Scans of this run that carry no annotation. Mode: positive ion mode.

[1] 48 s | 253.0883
234.952|37
216.942|6
137.046|100
136.061|17

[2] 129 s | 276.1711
259.147|15
252.964|26
248.940|9
236.950|5
235.953|9
234.951|100
231.153|8
216.942|10
213.922|6
201.914|5
198.934|13
186.933|6
181.032|5
175.087|9
158.928|5
136.076|41
120.080|8
119.049|16
116.071|10
91.053|15

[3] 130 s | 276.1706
260.153|5
254.952|5
252.963|29
248.941|5
236.948|9
235.951|14
234.953|100
216.938|17
203.081|7
198.929|7
175.087|11
136.076|33
120.080|11
119.050|9
116.070|17
110.069|5
91.056|15
84.959|7

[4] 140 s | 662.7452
622.027|5
437.195|6
436.194|26
418.181|9
401.153|4
383.151|4
375.159|4
374.159|4
292.121|13
291.120|100
274.111|4
273.110|26
226.069|6
214.072|6
205.089|8
204.087|55
196.060|6
186.076|36
184.058|6
183.029|5
178.050|8
168.066|15
144.067|25
141.019|5
138.056|27
134.063|4
128.071|7
127.040|4
126.056|26
97.029|5

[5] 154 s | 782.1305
622.029|22
161.108|22
145.085|14
144.081|100

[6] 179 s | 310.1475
310.148|45
147.030|5
146.027|100
104.999|5
100.022|22
86.098|4
84.081|4

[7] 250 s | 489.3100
487.339|32
487.268|40
486.321|53
486.289|32
470.323|45
453.300|76
428.851|52
426.304|35
425.299|44
389.281|33
368.887|35
361.189|53
350.145|28
349.139|38
345.142|44
288.189|30
261.158|35
245.150|29
233.165|100
229.157|42
227.176|31
219.118|29
217.148|28
211.139|28
187.148|40
187.075|28
185.133|48
184.073|38
180.102|51
173.138|32
159.090|37
152.109|37
124.077|31
120.081|63
116.069|50
86.095|72

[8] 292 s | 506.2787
413.267|29
374.280|5
373.274|25
356.268|30
355.265|100
213.166|4

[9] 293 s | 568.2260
547.210|5
546.214|14
545.210|49
529.198|8
528.204|29
527.199|100
510.194|6
509.189|18
491.178|9
466.258|5
465.253|19
448.248|13
447.242|45
430.235|10
429.233|36
412.224|11
411.221|43
393.210|9
355.266|5

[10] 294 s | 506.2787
413.267|36
374.278|8
373.275|25
356.267|32
355.264|100
245.155|5
213.165|5

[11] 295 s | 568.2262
547.211|5
546.214|16
545.210|54
529.201|10
528.203|28
527.199|100
510.192|6
509.189|23
491.181|13
466.257|6
465.253|21
448.247|13
447.243|52
430.235|13
429.233|49
412.225|15
411.222|56
394.215|4
393.213|14
355.264|8

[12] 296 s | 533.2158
533.215|24
531.351|8
530.349|5
484.272|6
483.265|11
465.256|5
447.242|5
435.251|17
433.253|4
418.243|6
417.239|21
415.246|9
413.267|13
355.261|6
160.951|5
142.939|100

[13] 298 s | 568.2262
565.362|5
547.217|5
546.212|19
545.211|51
529.199|7
528.202|27
527.200|100
510.193|9
509.189|25
491.179|10
471.312|6
466.255|6
465.253|18
448.247|15
447.242|45
430.238|12
429.233|50
412.226|13
411.222|49
393.210|15
355.265|8

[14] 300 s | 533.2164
533.220|7
531.363|11
530.349|5
511.258|11
501.270|5
484.267|20
483.265|100
466.258|22
465.252|69
465.193|4
448.248|7
447.241|40
435.248|7
429.234|21
417.236|10
415.246|4
413.265|5
411.222|11
362.232|4
142.939|54

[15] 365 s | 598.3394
577.319|9
575.323|7
573.270|5
547.338|11
530.327|7
529.323|12
529.293|5
527.274|4
511.307|4
356.272|16
355.264|52
309.141|4
209.066|8
208.062|69
191.054|10
190.051|37
163.061|11
162.056|100
146.062|4

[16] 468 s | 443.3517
441.306|89
201.167|83
147.119|100
121.101|75

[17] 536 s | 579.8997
559.366|29
117.093|21
87.046|100

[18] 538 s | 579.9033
559.881|19
559.369|22
203.131|17
145.091|17
117.092|17
87.046|100

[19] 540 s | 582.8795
582.880|100
559.877|9
559.381|18
536.366|8
203.130|10
87.045|22

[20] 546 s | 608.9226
588.913|40
588.398|41
200.957|32
117.096|26
87.046|100

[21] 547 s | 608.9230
591.393|10
588.899|10
588.401|25
203.134|17
87.047|100

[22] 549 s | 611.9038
611.905|100
588.398|11
417.255|5
341.204|5
87.046|29

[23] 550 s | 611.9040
611.905|100
588.403|11
417.266|5
311.305|6
145.089|6
87.046|45

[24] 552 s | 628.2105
445.130|6
430.100|5
429.098|9
373.106|6
372.108|6
371.110|16
361.032|6
360.038|7
359.036|25
357.077|18
356.079|28
355.077|100
303.029|5
301.068|6
300.071|13
299.068|57
297.092|9
287.014|4
286.017|10
285.015|46
282.060|5
281.059|5
267.007|7
227.029|4
226.050|6
225.050|24
224.072|11
223.068|48
167.059|9
149.050|5
73.048|7

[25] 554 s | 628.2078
625.412|4
430.100|4
429.098|6
373.107|6
372.108|12
371.108|20
360.036|8
359.039|25
358.079|4
357.076|11
356.079|29
355.078|100
341.028|8
301.065|6
300.069|14
299.068|52
297.094|11
287.014|5
286.015|8
285.017|43
281.059|6
268.981|4
226.054|7
225.049|23
224.069|16
223.069|40
167.059|6
149.049|6
73.048|5

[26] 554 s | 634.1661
634.168|100
631.418|19
380.832|13
358.078|41
357.077|38
356.079|33
301.071|18
300.066|15
299.072|19
287.015|25
286.015|16
226.959|42
224.069|16
223.068|22
91.060|16

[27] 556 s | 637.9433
636.172|52
635.165|79
458.829|17
261.178|21
255.162|18
226.960|39
203.131|17
175.138|26
158.967|30
87.046|100

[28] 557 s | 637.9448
636.159|9
635.163|25
618.426|6
617.930|6
617.418|19
417.253|8
390.870|6
322.855|7
283.271|7
226.959|25
203.133|16
117.095|18
99.081|6
87.046|100

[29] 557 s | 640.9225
640.925|100
618.419|4
617.921|12
617.420|14
417.258|7
261.179|5
203.133|8
87.046|41

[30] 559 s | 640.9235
640.926|100
618.423|4
617.924|5
617.417|9
533.341|4
475.297|3
417.257|4
399.252|3
341.207|3
203.130|3
133.090|3
87.046|32

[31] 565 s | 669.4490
669.442|100
646.943|7
203.134|6
87.047|29

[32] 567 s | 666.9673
649.432|9
647.447|9
646.947|25
646.439|27
591.373|7
533.346|9
475.295|13
341.198|7
261.174|20
226.955|11
203.133|43
200.125|9
175.140|14
117.093|15
115.080|7
88.048|9
87.046|100

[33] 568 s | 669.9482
669.947|100
647.452|2
646.944|5
646.449|4
515.332|2
475.297|2
417.257|3
359.207|3
341.199|2
261.172|3
203.133|6
145.089|2
87.046|29

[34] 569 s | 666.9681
649.435|6
646.950|10
646.449|19
475.300|11
417.259|10
341.199|6
319.214|7
261.174|6
233.179|8
203.134|27
175.139|10
145.090|14
117.094|12
88.049|8
87.046|100
81.034|6

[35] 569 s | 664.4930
649.426|5
646.448|10
533.341|9
417.255|9
341.201|5
319.218|7
261.179|6
233.182|12
203.132|14
175.138|9
145.088|8
117.095|17
87.046|100

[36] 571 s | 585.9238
583.894|43
583.400|63
565.403|45
157.127|100

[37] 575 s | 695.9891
693.466|14
226.953|18
216.930|12
203.136|12
158.967|13
157.126|10
145.091|12
115.080|10
88.051|11
87.047|100

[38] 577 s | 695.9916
676.469|7
675.968|9
675.468|18
533.348|7
515.328|5
475.299|7
417.263|7
359.210|5
341.194|6
261.178|9
233.179|6
226.958|8
216.931|6
203.132|23
175.137|5
117.093|16
99.081|8
88.051|5
87.046|100
81.034|10

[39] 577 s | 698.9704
698.973|100
675.971|4
675.477|6
646.445|2
533.330|2
475.297|2
457.287|2
417.255|3
359.215|3
341.202|2
261.179|2
229.148|2
226.958|4
203.134|7
200.126|2
88.051|3
87.047|24

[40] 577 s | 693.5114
691.479|23
690.469|7
675.965|8
582.738|7
484.778|8
475.298|8
444.782|8
417.252|10
319.222|7
261.177|21
233.181|12
229.146|9
226.957|11
218.928|12
216.928|14
203.133|34
175.137|15
145.088|8
117.095|21
99.083|10
87.046|100

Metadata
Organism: Mus musculus
Mass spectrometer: maXis
Preparation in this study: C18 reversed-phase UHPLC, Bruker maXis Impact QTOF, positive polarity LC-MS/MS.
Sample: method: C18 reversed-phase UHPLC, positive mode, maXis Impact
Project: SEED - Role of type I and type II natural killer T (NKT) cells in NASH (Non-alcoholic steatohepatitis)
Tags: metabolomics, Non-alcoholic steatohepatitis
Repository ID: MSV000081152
